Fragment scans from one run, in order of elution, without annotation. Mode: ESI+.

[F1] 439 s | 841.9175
mz: [764.1948,764.5275,764.8602,765.1954,765.5184,779.2028,779.5403,782.8663,783.2056,783.5376,783.8746,784.2081,784.5450,784.8796,798.5544,801.5342,801.7901,802.0416,802.2892,813.2245,823.5594,838.0643,838.3144,838.5629,838.8123,839.0688,839.3187,841.9177]
rel: [12.9,10.9,6.8,4.4,3.3,3.5,4.1,6.2,6.8,42.2,47.8,32.2,13.8,10.3,3.1,5.5,9.1,11.7,5.6,2.6,3.9,7.0,12.6,13.6,9.3,6.0,2.9,100.0]

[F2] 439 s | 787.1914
mz: [738.5072,738.7590,739.0082,739.2581,739.4940,739.7491,740.0003,740.2479,743.2471,743.5006,764.1935,764.5270,764.8606,765.0179,765.1967,765.2573,765.5295,765.7653,765.8685,783.2006,783.5403,783.7703,783.8749,784.2087,784.5441,784.8787,785.1997,785.5414]
rel: [1.2,1.8,2.0,1.4,1.5,1.8,1.8,1.7,1.8,1.3,37.0,41.3,28.7,1.5,16.3,1.8,7.0,1.6,1.6,5.0,65.6,1.2,100.0,75.0,36.0,14.1,6.1,1.9]

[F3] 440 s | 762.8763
mz: [117.0583,175.1076,380.2362,389.2415,409.2588,438.2809,447.2878,467.3028,496.3273,525.3452,685.4387,686.4390,700.1480,700.4803,700.8192,724.2477,737.5071,738.7557,739.0042,739.5087,739.7494,739.9995,743.5035,759.5150,760.5222,760.7721,761.0166,761.2730]
rel: [31.5,33.1,34.7,30.4,31.3,34.2,38.2,39.2,31.5,40.6,100.0,29.7,43.9,45.9,40.2,31.8,33.1,43.7,37.5,38.2,52.9,32.4,36.4,38.0,38.5,42.9,67.3,48.9]

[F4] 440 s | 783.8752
mz: [738.5062,738.7555,739.0074,739.2570,739.5068,739.7478,739.9963,740.2457,743.0045,764.1914,764.5280,764.8613,765.0197,765.1960,765.2693,765.5248,765.7646,780.0240,780.2044,780.2731,780.5226,780.7842,781.0204,781.1920,781.5361,781.7509,782.1931,783.8753]
rel: [1.5,3.7,3.8,2.8,3.0,3.8,3.4,2.7,1.5,34.7,33.9,21.0,3.4,10.0,4.9,7.8,2.9,2.2,1.8,3.6,3.4,1.4,1.5,16.8,1.6,1.6,15.0,100.0]

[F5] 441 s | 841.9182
mz: [764.1948,764.5291,764.8580,765.1996,779.2017,779.5339,782.8678,783.1998,783.5381,783.8732,784.2091,784.5466,784.8817,798.0467,798.5451,801.5406,801.7912,802.0432,802.2925,802.5490,823.5524,838.0685,838.3148,838.5637,838.8127,839.0684,839.3123,841.9185]
rel: [11.2,15.7,7.0,3.5,3.2,2.7,7.3,7.9,44.7,52.6,30.1,15.9,5.6,2.8,2.9,6.3,12.5,10.6,5.1,2.9,2.7,6.5,12.1,15.7,12.2,7.3,2.8,100.0]

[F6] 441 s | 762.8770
mz: [389.2423,409.2605,438.2835,447.2859,467.3029,525.3488,583.8963,679.4590,685.4371,700.1467,700.4807,700.8146,724.2450,724.4941,737.5048,738.7575,739.0131,739.2584,739.5115,739.7466,743.7548,759.1788,759.5198,759.8475,760.5161,760.7726,761.0218,761.2719]
rel: [39.3,51.3,42.4,38.1,50.9,46.5,34.1,39.9,91.3,64.0,100.0,46.4,40.2,35.2,38.5,55.4,46.5,68.8,43.7,41.3,49.5,49.8,78.0,46.1,66.5,53.3,74.6,80.0]

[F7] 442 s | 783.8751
mz: [467.3032,738.5013,738.7616,739.0120,739.2603,739.4962,739.7443,740.0012,740.2445,743.2520,764.1923,764.5281,764.8616,765.0120,765.1962,765.2673,765.5248,765.7674,766.0150,780.0246,780.2035,780.2744,780.5294,781.1893,781.5399,781.7401,782.1911,783.8752]
rel: [1.5,2.1,3.0,3.2,2.5,2.7,3.5,3.0,1.7,1.5,31.7,37.2,22.7,3.5,8.6,5.6,8.4,3.3,1.6,2.5,1.6,2.8,2.9,7.4,1.7,1.6,5.3,100.0]

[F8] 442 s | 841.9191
mz: [764.1907,764.5269,764.8613,765.1935,765.2612,765.5279,782.8663,783.2004,783.5402,783.8726,784.2095,784.5453,784.8805,801.5384,801.7880,802.0391,802.2936,802.5409,827.0581,827.5609,838.0666,838.3133,838.5632,838.8152,839.0623,839.3193,839.5420,841.9183]
rel: [12.1,15.5,10.1,3.8,2.7,3.9,6.7,10.3,47.8,54.1,35.8,20.2,6.8,11.6,10.1,10.6,5.4,5.4,3.2,2.7,5.7,11.9,18.3,12.2,5.2,2.7,3.2,100.0]

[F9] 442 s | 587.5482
mz: [104.9572,172.9509,176.0381,184.8635,186.9711,284.8018,308.8637,519.2574,520.2640,585.4872,587.5476]
rel: [1.2,0.6,1.3,2.2,1.6,0.5,0.5,6.3,1.7,0.5,100.0]

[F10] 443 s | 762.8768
mz: [186.0996,389.2391,409.2599,438.2790,438.7820,467.3022,685.4379,700.1410,700.4814,724.2510,724.4982,724.7461,728.7418,738.7683,739.0115,739.2541,739.5049,739.7496,739.9969,743.2515,743.4969,743.7509,759.1877,759.5189,760.5114,760.7729,761.0191,761.2667]
rel: [48.0,58.6,49.6,38.6,40.4,48.7,90.6,57.2,65.5,48.8,56.8,53.4,46.1,64.4,63.7,58.8,60.3,79.7,49.3,66.5,47.0,46.1,52.9,62.7,55.2,54.7,100.0,84.5]

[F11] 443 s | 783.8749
mz: [467.7987,554.3694,738.5084,738.7586,739.0093,739.2639,739.4974,739.7540,739.9968,743.2507,743.4974,764.1924,764.5281,764.8616,765.0133,765.1960,765.2670,765.5239,765.7650,766.0154,780.0247,780.2721,780.5295,781.1909,781.5287,782.1941,782.2770,783.8754]
rel: [1.3,1.4,2.0,3.2,2.5,2.0,2.2,2.5,2.4,1.3,1.5,31.8,34.3,19.0,2.5,9.7,4.9,7.1,2.7,1.7,2.3,3.9,3.1,5.7,1.4,4.6,1.4,100.0]

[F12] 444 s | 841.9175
mz: [764.1949,764.5245,764.8636,765.1964,765.5297,782.8701,783.2042,783.5410,783.8740,784.2093,784.5419,784.8812,797.5423,798.5512,801.5363,801.7892,802.0375,802.2897,802.5444,827.3073,827.5553,838.0609,838.3123,838.5657,838.8168,839.0656,839.3170,841.9185]
rel: [11.9,12.1,8.4,6.2,5.9,8.8,11.9,44.6,61.2,38.0,18.0,6.1,2.9,3.6,5.8,11.1,8.1,5.8,4.0,3.2,3.9,6.4,10.3,17.9,10.6,8.5,3.1,100.0]

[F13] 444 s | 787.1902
mz: [639.0982,738.7556,739.4952,743.5068,764.1926,764.5252,764.8610,765.0123,765.1949,765.5267,765.8614,783.1992,783.5382,783.7783,783.8736,784.2080,784.5427,784.8766,785.2103,785.5423]
rel: [2.1,1.3,1.1,1.4,33.3,36.7,24.5,1.2,13.3,5.7,1.5,4.1,66.5,1.1,100.0,69.1,39.6,14.8,4.9,1.5]

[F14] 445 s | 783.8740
mz: [639.0929,738.5029,738.7567,739.0058,739.2611,739.4984,739.7509,739.9940,743.7544,764.1924,764.5261,764.8609,765.0096,765.1937,765.2607,765.5189,765.7669,766.0126,780.0253,780.2735,780.5215,780.7711,781.0181,781.1904,781.3369,781.5286,782.1914,783.8734]
rel: [1.2,2.1,3.4,3.0,2.5,1.8,2.5,2.3,1.3,27.4,29.9,16.8,3.2,8.8,5.0,8.1,3.0,1.5,1.7,3.1,2.0,1.1,1.3,3.9,1.1,1.2,2.9,100.0]

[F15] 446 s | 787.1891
mz: [639.0972,640.0980,641.0999,738.7590,739.7405,764.1920,764.5272,764.8606,765.0116,765.1953,765.2650,765.5262,765.7670,765.8630,783.1980,783.5392,783.8735,784.0280,784.2079,784.5425,784.8760,785.2063,785.5474]
rel: [2.9,1.3,1.1,1.6,1.0,31.6,33.4,28.0,1.3,11.9,2.0,4.5,1.0,2.2,3.4,63.5,100.0,1.1,71.5,35.7,15.7,4.9,1.7]

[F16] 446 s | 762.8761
mz: [157.0746,215.1221,389.2458,438.2784,467.2961,685.4402,700.1425,700.4813,700.8151,724.4999,737.5024,738.5110,738.7575,739.0046,739.2551,739.4990,739.7502,739.9979,743.2474,743.5045,743.7514,743.9998,759.1799,759.5168,760.5159,760.7667,761.0162,761.2642]
rel: [32.3,37.0,39.3,38.9,35.4,100.0,36.6,51.6,51.2,40.6,35.4,36.8,69.5,74.7,47.8,67.0,54.7,34.9,42.4,48.1,54.2,32.4,36.3,67.2,48.4,46.7,67.9,86.4]

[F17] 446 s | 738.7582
mz: [184.8615,186.9701,254.9615,268.9781,299.0409,409.2583,467.0995,519.2522,541.1174,554.3763,554.8791,583.3844,587.5486,641.4340,670.4567,721.9907,723.7133,723.9964,724.2458,724.7334,735.1647,735.4966,735.7464,735.9891,736.2482,736.7521,737.1465,738.7584]
rel: [5.6,5.6,6.4,5.8,4.4,6.1,8.0,4.6,8.1,4.6,6.1,4.5,8.0,4.4,6.8,4.7,4.3,6.5,9.7,5.3,4.6,7.5,6.1,14.8,7.7,7.6,4.3,100.0]

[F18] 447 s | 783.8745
mz: [467.3021,639.1051,738.5121,738.7574,739.0109,739.2560,739.5061,739.7475,739.9935,740.2465,764.1931,764.5269,764.8615,765.0125,765.1971,765.2639,765.5223,765.7665,766.0186,780.0254,780.2794,780.5222,781.0191,781.1863,781.5355,781.7495,782.1930,783.8741]
rel: [1.3,1.2,1.9,2.5,3.1,1.3,1.8,1.6,1.2,1.4,27.0,24.5,15.6,2.3,7.6,4.0,6.9,2.3,1.3,2.8,2.4,3.0,1.6,2.0,1.5,1.3,2.6,100.0]

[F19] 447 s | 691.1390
mz: [104.9554,184.8630,186.9708,223.0409,225.0261,227.0160,228.9631,254.9679,266.8745,283.0371,285.9959,299.0482,300.0438,301.0434,355.0607,356.0605,357.0575,686.4506,687.4418,688.2161,688.4500,688.7059,688.9612,691.1387]
rel: [1.9,1.3,1.5,1.5,1.4,0.8,1.1,0.8,1.0,0.8,0.7,2.0,1.0,2.3,1.3,1.0,2.4,0.8,3.4,0.7,3.0,0.8,1.0,100.0]

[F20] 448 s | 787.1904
mz: [639.1013,640.0991,738.5129,738.7589,739.0082,743.5056,764.1934,764.5270,764.8602,765.1967,765.5249,765.8650,783.2027,783.5398,783.7484,783.8741,784.2102,784.5431,784.8783,785.2112,785.5465]
rel: [2.5,1.0,1.0,1.2,1.2,1.0,26.0,30.3,21.1,9.7,4.9,1.3,4.0,68.9,1.2,100.0,68.8,37.2,15.5,6.5,1.3]

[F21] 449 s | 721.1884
mz: [184.8640,226.0268,237.0598,238.0602,239.0563,266.8775,284.9968,299.0472,300.0469,301.0482,355.0621,356.0583,357.0562,359.0183,360.0149,361.0155,685.4383,686.4504,700.1549,700.4853,700.8169,701.1553,717.4792,717.7315,717.9877,718.2323,719.4943,721.1866]
rel: [4.0,2.7,10.4,2.5,4.0,2.5,2.8,2.4,2.8,2.8,6.1,6.8,8.8,2.7,5.4,5.0,47.2,3.1,3.1,5.0,3.6,2.5,2.6,3.0,3.7,4.4,24.1,100.0]

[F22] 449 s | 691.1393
mz: [175.0049,184.8637,186.9702,214.9476,223.0405,224.0438,225.0263,228.9647,244.9291,254.9673,286.9951,299.0497,300.0457,301.0417,302.8077,355.0638,356.0644,357.0564,651.9366,687.4407,688.2089,688.4569,688.7164,688.9641,689.4631,691.1396]
rel: [0.9,2.8,2.2,1.1,1.9,0.9,2.4,2.4,1.0,1.5,1.1,2.6,0.9,1.0,1.0,1.7,1.7,2.7,1.2,4.7,1.0,6.2,1.3,1.2,1.7,100.0]

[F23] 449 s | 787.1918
mz: [299.0370,721.1854,722.1936,723.1885,738.7598,739.0081,764.1932,764.5264,764.8635,765.1955,765.2589,765.5278,783.2010,783.5394,783.7722,783.8744,784.2095,784.5438,784.8773,785.2131,785.5442]
rel: [1.2,2.1,1.1,1.2,1.3,1.6,23.1,23.2,20.2,10.1,2.3,4.5,4.2,65.1,1.0,100.0,72.9,35.8,14.3,6.2,1.1]

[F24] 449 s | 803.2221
mz: [299.0384,467.0964,541.1185,739.0120,754.5180,764.1934,764.5308,764.8634,765.0110,765.2652,765.5143,765.7633,779.5297,782.8732,783.2081,783.5396,783.8753,784.2081,784.5439,784.8807,790.7888,791.2789,799.5472,800.8048,801.0557,801.2980,801.5400,803.2234]
rel: [7.6,6.5,10.4,5.3,7.1,5.9,13.0,10.0,10.0,15.8,10.9,6.3,5.7,10.7,15.5,69.0,71.6,43.4,21.8,10.8,5.7,5.4,8.2,5.9,10.1,5.9,27.1,100.0]

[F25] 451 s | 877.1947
mz: [136.9700,210.9976,285.0225,359.0468,360.0481,361.0444,433.0688,434.0699,435.0678,467.0972,468.0977,469.0962,470.0974,541.1183,542.1196,543.1179,544.1162,545.1138,615.1403,616.1404,617.1379,618.1349,724.1844,764.1921,764.5332,764.8585,874.8408,875.6060]
rel: [3.6,4.3,4.0,31.1,8.7,5.0,28.6,10.3,6.3,39.3,14.5,8.9,3.5,100.0,47.4,34.4,11.5,3.7,12.1,5.6,5.7,1.8,1.7,2.2,3.4,2.6,1.8,2.7]

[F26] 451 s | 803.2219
mz: [299.0396,467.0940,541.1198,745.1771,754.5090,764.1921,764.5286,764.8602,765.0181,765.2660,765.5178,765.7635,779.5305,782.8738,783.2079,783.5399,783.8727,784.2094,784.5453,784.8813,791.0328,799.2236,799.5532,800.8004,801.0464,801.2996,801.5386,803.2219]
rel: [8.5,6.9,6.4,4.9,8.0,7.8,9.3,6.1,10.2,10.3,16.6,5.6,6.8,10.9,11.3,72.4,77.8,44.2,25.1,11.1,5.3,5.1,7.5,7.1,6.2,11.2,31.9,100.0]

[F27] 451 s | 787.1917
mz: [721.1862,738.7595,743.4988,764.1920,764.5260,764.8641,765.1960,765.2651,765.5259,783.2055,783.5403,783.8748,784.0082,784.2095,784.5445,784.8794,785.2122,785.5467]
rel: [1.4,1.1,1.1,18.9,20.2,14.6,7.4,2.0,3.3,4.0,64.3,100.0,1.2,69.2,37.5,14.1,5.1,1.8]

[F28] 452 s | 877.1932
mz: [136.9691,210.9968,285.0214,359.0456,360.0467,361.0432,433.0689,434.0683,435.0683,436.0702,467.0956,468.0971,469.0955,470.0935,541.1177,542.1190,543.1163,544.1171,545.1172,615.1406,616.1385,617.1384,618.1388,764.1954,764.5298,764.8600,838.3171,875.5978]
rel: [2.9,4.5,3.8,32.2,8.2,4.8,28.9,10.1,6.2,1.1,37.2,14.7,11.1,2.2,100.0,50.0,35.3,10.4,3.0,12.2,5.6,4.8,1.8,2.0,2.8,1.6,1.2,1.4]

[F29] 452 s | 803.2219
mz: [739.0113,754.0081,754.2603,754.5056,764.1888,764.5242,764.8660,765.2687,765.5180,765.7681,766.0177,780.0239,782.8682,783.2054,783.5382,783.8745,784.2084,784.5410,784.8775,790.7781,799.2177,799.5535,799.8763,800.5502,800.8015,801.0504,801.5385,803.2202]
rel: [5.0,4.4,8.9,5.0,5.7,7.0,5.0,10.8,9.5,7.1,4.3,4.9,7.6,7.9,62.7,69.5,33.1,22.3,9.5,4.2,5.9,8.8,4.2,4.9,5.4,7.4,18.7,100.0]

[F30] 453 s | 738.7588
mz: [186.9694,228.9626,268.9818,438.7749,467.0974,525.8372,541.1174,554.3672,587.5543,612.4098,699.4846,699.7153,711.8743,719.8259,720.1614,721.2269,721.7365,721.9777,724.0012,724.2516,724.4948,735.4974,735.7302,736.0000,736.2516,736.4937,736.7424,738.7569]
rel: [6.7,3.9,4.6,4.2,6.2,4.1,7.1,4.8,6.7,6.2,4.0,5.8,4.5,3.9,4.2,6.0,5.8,4.4,5.4,9.4,13.9,9.8,5.1,16.4,6.0,18.5,6.3,100.0]

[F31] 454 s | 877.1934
mz: [136.9696,210.9969,285.0219,359.0452,360.0462,361.0445,362.0448,393.0742,433.0685,434.0690,435.0684,436.0689,467.0961,468.0967,469.0943,470.0928,541.1177,542.1179,543.1166,544.1165,545.1164,615.1386,616.1381,617.1379,618.1407,764.1910,764.5276]
rel: [3.4,4.1,3.4,28.3,7.6,4.8,1.0,1.2,28.4,10.7,5.4,1.3,35.7,15.4,9.6,2.6,100.0,45.2,33.3,11.7,2.9,11.4,6.3,4.7,1.5,1.2,1.2]

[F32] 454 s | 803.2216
mz: [738.7552,754.2482,754.5047,754.7639,764.1965,764.5170,764.8616,765.2646,765.5172,765.7751,773.5214,779.5233,782.8655,783.2012,783.5406,783.8735,784.2083,784.5427,784.8743,790.7806,791.0307,799.2187,799.5529,800.7977,801.0428,801.2991,801.5400,803.2214]
rel: [3.0,3.9,4.7,4.4,6.1,4.9,3.1,5.6,9.1,4.2,3.1,3.3,6.6,8.2,59.7,55.6,36.9,14.0,7.2,4.3,3.2,5.8,7.4,4.6,5.8,5.9,16.7,100.0]

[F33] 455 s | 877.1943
mz: [136.9697,210.9974,285.0228,359.0467,360.0476,361.0442,362.0461,433.0693,434.0692,435.0683,436.0675,467.0972,468.0987,469.0953,470.0963,541.1187,542.1193,543.1174,544.1180,545.1170,615.1403,616.1404,617.1388,618.1392]
rel: [5.0,4.4,3.9,28.2,8.2,5.2,1.1,28.0,10.1,6.3,1.3,38.3,15.0,9.8,2.5,100.0,48.0,34.7,10.9,3.5,11.9,5.7,5.1,1.6]

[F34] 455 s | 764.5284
mz: [157.0749,409.2580,438.2787,447.2909,467.8050,496.3230,505.3340,525.3466,525.8525,685.4381,686.4430,700.4767,721.9835,722.2416,724.0001,724.4982,728.4926,737.5104,743.2590,744.0084,750.2693,753.0231,761.0193,761.2748,761.5073,761.7773,764.5280]
rel: [0.7,1.1,1.1,0.9,0.8,1.0,0.7,0.9,0.7,3.7,2.0,0.8,0.8,0.7,0.7,0.9,1.0,0.8,0.8,0.7,0.8,0.7,1.3,1.0,1.1,0.6,100.0]

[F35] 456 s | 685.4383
mz: [104.9557,184.8659,186.9716,519.2635,520.2615,685.4375]
rel: [1.0,1.1,1.1,3.1,1.0,100.0]

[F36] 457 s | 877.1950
mz: [136.9694,210.9975,285.0224,359.0466,360.0473,361.0449,433.0694,434.0698,435.0674,436.0676,467.0971,468.0979,469.0953,470.0955,541.1189,542.1199,543.1172,544.1174,545.1141,615.1398,616.1417,617.1384,618.1392]
rel: [3.9,5.2,3.4,28.8,7.4,4.4,27.4,9.6,5.4,1.4,37.9,14.4,9.6,3.0,100.0,46.4,34.1,11.4,3.0,11.4,6.5,4.7,1.5]

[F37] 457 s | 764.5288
mz: [99.0426,233.1571,380.2354,389.2410,496.3223,505.3329,519.2569,679.4583,685.4409,686.4446,700.4789,721.2349,724.2573,724.4926,728.4971,728.7365,743.2476,743.5035,743.7645,750.0214,760.7740,761.0215,761.2723,761.7539,764.5277]
rel: [0.8,0.9,0.8,0.8,1.3,1.1,0.8,0.8,5.7,1.5,0.8,0.8,1.0,1.5,0.8,1.0,1.2,1.0,0.9,1.0,1.1,1.3,1.9,1.0,100.0]

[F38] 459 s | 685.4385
mz: [104.9572,184.8631,186.9701,519.2574,520.2599,647.3679,648.3681,683.4211,685.4383]
rel: [0.9,0.9,0.9,3.7,1.9,3.5,1.0,0.6,100.0]

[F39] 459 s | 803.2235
mz: [738.7533,754.2656,754.5121,764.5252,765.0200,765.2665,765.5187,765.7608,780.0267,782.8686,783.2111,783.5411,783.8745,784.2102,784.5440,784.8786,785.2158,790.5312,790.7883,791.0356,799.2187,799.5591,799.9039,800.8019,801.0482,801.2986,801.5411,803.2222]
rel: [2.7,3.1,2.7,2.2,3.1,2.9,5.1,3.3,2.2,2.4,5.4,52.8,55.5,32.8,16.1,6.4,3.9,3.2,2.9,4.1,3.0,6.0,2.4,3.4,4.5,2.8,12.5,100.0]

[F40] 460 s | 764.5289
mz: [102.0905,175.1063,268.9823,438.2797,497.2789,519.2534,685.4392,686.4385,717.7382,717.9790,721.9857,722.2281,723.9951,724.2415,724.4951,728.7505,742.9996,743.7548,747.0034,749.5029,749.7568,750.2587,760.7685,761.0206,761.2721,761.5109,761.7691,764.5278]
rel: [3.1,1.0,1.4,1.2,1.1,1.2,9.1,2.3,1.0,1.2,1.4,1.2,1.1,1.3,1.8,1.0,1.3,1.5,1.1,1.3,1.2,1.4,1.3,1.9,3.2,2.2,1.8,100.0]

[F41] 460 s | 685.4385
mz: [104.9574,162.9700,166.9795,172.9522,176.0393,184.8652,186.9698,254.9660,266.8795,519.2574,520.2645,647.3663,648.3699,683.4387,685.4376]
rel: [1.0,0.5,0.5,0.7,0.6,1.1,0.8,0.8,0.6,4.2,1.2,4.4,1.4,0.9,100.0]

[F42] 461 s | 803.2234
mz: [738.5074,754.0032,754.2598,754.5066,754.7554,765.2657,765.5167,773.8632,779.7759,780.0215,782.8663,783.2023,783.5400,783.8756,784.2114,784.5432,784.8837,790.7866,791.0352,799.2206,799.5533,799.8798,800.5482,800.7982,801.0442,801.2971,801.5444,803.2224]
rel: [2.2,2.0,3.6,3.7,3.0,2.0,2.0,2.1,2.7,2.7,3.3,3.9,36.5,51.3,28.6,15.5,5.2,2.7,2.9,4.3,5.0,2.2,3.0,2.4,4.1,3.1,10.6,100.0]

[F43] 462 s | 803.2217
mz: [739.0022,754.0117,754.2641,754.5029,764.5311,765.0225,765.2599,765.5244,765.7601,779.7783,782.8707,783.2010,783.5392,783.8743,784.2108,784.5429,784.8801,785.2150,790.7810,799.2250,799.5497,799.8866,800.5471,800.8036,801.0433,801.3044,801.5442,803.2209]
rel: [2.7,2.5,3.7,3.1,3.0,2.1,2.7,2.2,2.1,2.8,2.6,2.7,48.5,52.4,27.1,14.8,6.3,2.6,4.5,2.7,5.0,2.0,2.4,3.8,3.9,4.0,5.3,100.0]

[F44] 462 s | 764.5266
mz: [102.0912,184.8630,186.9707,228.9597,268.9814,496.3246,519.2564,520.2620,685.4371,686.4406,721.2316,721.7329,723.9902,724.2452,724.7281,738.8452,739.5062,743.4985,743.7464,744.0098,761.0273,761.2715,761.4362,761.5211,761.7607,761.9987,762.9963,764.5252]
rel: [1.7,1.5,1.7,1.9,2.7,1.7,2.2,1.5,15.0,4.5,2.0,1.5,1.6,2.1,1.4,1.6,2.0,2.3,1.7,2.6,1.5,2.9,2.2,2.7,2.3,1.7,1.7,100.0]

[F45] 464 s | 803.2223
mz: [583.3897,738.5026,754.0112,754.2598,754.5063,765.0164,765.2684,765.5247,779.7769,780.0227,782.8598,783.1974,783.5398,783.8766,784.2087,784.5413,784.8796,785.2070,791.0245,799.2207,799.5527,799.8787,800.5444,800.7980,801.0503,801.2977,801.5336,803.2224]
rel: [1.6,1.6,2.1,2.2,3.8,1.6,2.5,1.7,2.5,2.3,2.0,2.4,38.0,45.6,28.3,13.6,4.3,2.6,1.7,3.7,4.9,2.8,3.5,3.3,4.8,3.3,5.2,100.0]

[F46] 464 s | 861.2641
mz: [783.5393,783.8722,784.2083,784.5485,798.2143,798.5517,798.8903,802.2133,802.5529,802.8878,803.2223,803.5589,803.8930,804.2226,804.5685,816.0485,816.2986,816.5505,816.8010,841.5794,841.9164,842.0670,842.2523,842.5817,858.2051,859.2054,859.5960,861.2628]
rel: [17.0,16.1,17.9,8.7,7.0,5.6,4.4,10.8,12.4,53.8,76.2,53.7,24.1,10.7,3.9,9.7,12.1,12.5,11.0,17.0,20.4,4.2,12.7,9.6,7.0,4.0,6.4,100.0]

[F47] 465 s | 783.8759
mz: [409.2581,438.2797,447.2875,467.3069,496.3274,525.3477,554.3651,583.3907,738.5035,738.7578,739.0131,739.2560,743.2529,764.1989,764.5255,764.8562,765.2667,780.0305,780.2739,780.5254,780.7737,781.0203,781.1866,781.3327,781.5313,781.7451,782.1789,783.8751]
rel: [0.8,0.9,0.8,0.8,0.9,0.7,0.7,0.8,1.5,2.3,1.6,1.3,1.1,1.2,1.3,0.9,0.7,2.1,2.7,2.1,1.0,0.7,1.1,0.9,1.1,1.1,1.0,100.0]

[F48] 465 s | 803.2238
mz: [583.3928,621.4160,738.7524,754.0062,754.2617,757.7680,764.5332,779.7778,780.0216,780.2735,783.5402,783.8735,784.2090,784.5429,784.8763,785.2159,787.0478,790.7889,791.2841,799.2207,799.5493,799.8904,800.5456,800.7969,801.0469,801.2999,801.5388,803.2232]
rel: [1.3,1.6,1.4,1.5,1.8,1.5,1.3,2.1,1.3,1.7,38.7,43.9,23.9,14.1,4.7,2.9,1.5,1.4,2.1,1.9,3.0,2.2,2.9,2.8,4.2,5.0,8.0,100.0]

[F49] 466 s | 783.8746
mz: [117.0563,389.2405,438.2802,447.2875,467.3005,496.3252,525.8524,738.5031,738.7571,739.0074,739.2556,743.2542,743.5033,764.1935,764.5267,765.5180,780.0286,780.2805,780.5261,780.7785,781.0157,781.2460,781.3432,781.5306,781.7427,781.9437,782.1837,783.8748]
rel: [0.8,0.8,0.8,0.6,1.3,0.7,0.6,1.3,1.7,1.2,1.0,0.9,0.8,1.0,1.1,0.9,2.2,2.4,2.6,1.3,0.7,0.9,0.8,1.0,0.7,0.6,0.8,100.0]

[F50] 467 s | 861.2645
mz: [783.5388,783.8748,784.2140,784.5476,795.2054,796.2018,798.2164,798.5433,798.8834,802.2165,802.5492,802.8879,803.2222,803.5568,803.8915,804.2272,816.0533,816.3001,816.5490,816.8007,817.0557,841.5797,841.9186,842.2502,842.5858,858.2134,859.5859,861.2639]
rel: [22.6,30.2,17.8,12.7,8.7,6.8,8.6,7.7,7.1,9.1,14.9,63.3,88.8,61.0,29.5,11.7,10.8,19.3,15.4,13.4,6.5,20.1,23.1,15.9,6.9,6.2,8.4,100.0]

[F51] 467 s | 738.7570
mz: [117.0565,186.9722,228.9584,254.9639,268.9810,435.2798,519.2546,554.3677,583.3890,612.4095,699.7278,699.9780,717.9905,719.4958,719.8301,720.1605,720.4951,721.2336,721.7432,721.9774,723.9958,724.4999,735.4904,735.9957,736.2421,736.4894,736.7501,738.7565]
rel: [3.5,5.5,3.7,4.7,6.0,4.0,5.7,3.9,5.0,4.0,3.5,4.9,4.8,5.2,5.1,6.0,4.9,5.3,4.8,3.5,3.4,6.6,6.7,12.1,14.0,10.5,5.0,100.0]

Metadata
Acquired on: impact HD
Study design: Paenibacillus cultures were grown in nutrient broth or BHI medium supplemented with coffee extracts or other additives (S1, S2) at several doses. Cultures were sampled at 48 h and 96 h to see how additives change the metabolome.
This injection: run type: blank
Study: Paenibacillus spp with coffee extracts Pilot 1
